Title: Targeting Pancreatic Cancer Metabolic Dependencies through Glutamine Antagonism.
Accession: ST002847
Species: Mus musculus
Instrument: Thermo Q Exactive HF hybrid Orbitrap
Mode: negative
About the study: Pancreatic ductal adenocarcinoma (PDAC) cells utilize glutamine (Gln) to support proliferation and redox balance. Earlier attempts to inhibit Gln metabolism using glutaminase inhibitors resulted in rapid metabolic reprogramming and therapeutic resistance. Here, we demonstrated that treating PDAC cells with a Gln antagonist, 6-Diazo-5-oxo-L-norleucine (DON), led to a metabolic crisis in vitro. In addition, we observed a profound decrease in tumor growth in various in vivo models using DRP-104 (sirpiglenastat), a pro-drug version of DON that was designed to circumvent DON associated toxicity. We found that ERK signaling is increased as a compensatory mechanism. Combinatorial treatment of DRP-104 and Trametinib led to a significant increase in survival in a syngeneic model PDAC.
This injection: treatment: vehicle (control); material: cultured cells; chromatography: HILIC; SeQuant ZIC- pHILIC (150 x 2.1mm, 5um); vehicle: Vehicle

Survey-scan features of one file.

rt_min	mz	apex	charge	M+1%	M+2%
11.76	111.0074	4.5e4	-	-	-
11.76	143.0342	2.9e4	-	-	-
11.78	122.0104	6.1e4	-	-	-
11.78	225.7949	5.9e4	-	-	-
11.78	78.0731	5.7e4	-	-	-
11.78	78.0842	5.3e4	-	-	-
11.78	121.9679	5.3e4	-	-	-
11.78	182.0451	5.1e4	-	-	-
11.78	102.0740	4.9e4	-	-	-
11.78	225.9983	3.1e4	-	-	-
11.81	295.0925	1.1e5	-	-	-
11.81	122.0078	8.1e4	-	-	-
11.81	136.8615	8.1e4	-	-	-
11.81	127.8963	6.6e4	-	-	-
11.81	443.1387	3.7e4	-	-	-
11.81	129.0179	2.5e4	-	-	-
11.83	337.0618	1.5e5	-	-	-
11.83	121.9851	1.2e5	-	-	-
11.83	357.1324	8.8e4	-	-	-
11.83	121.9627	8.2e4	-	-	-
11.83	78.0595	7.7e4	-	-	-
11.83	78.0816	7.4e4	-	-	-
11.83	151.0616	6.2e4	-	-	-
11.83	145.6286	4.9e4	-	-	-
11.83	146.4627	4.6e4	-	-	-
11.83	497.0914	4.5e4	-	-	-
11.83	488.1610	4.4e4	-	-	-
11.83	468.1281	4.1e4	-	-	-
11.83	78.0473	3.1e4	-	-	-
11.83	331.0534	3.1e4	-	-	-
11.83	78.0940	3.0e4	-	-	-
11.83	121.9418	2.8e4	-	-	-
11.83	121.9954	2.8e4	-	-	-
11.83	374.9855	2.6e4	-	-	-
11.85	152.0240	1.6e5	-	-	-
11.85	304.1140	1.5e5	1	13	-
11.85	102.0358	1.1e5	-	-	-
11.85	78.0702	7.6e4	-	-	-
11.85	151.0555	6.9e4	-	-	-
11.85	122.0062	6.8e4	-	-	-
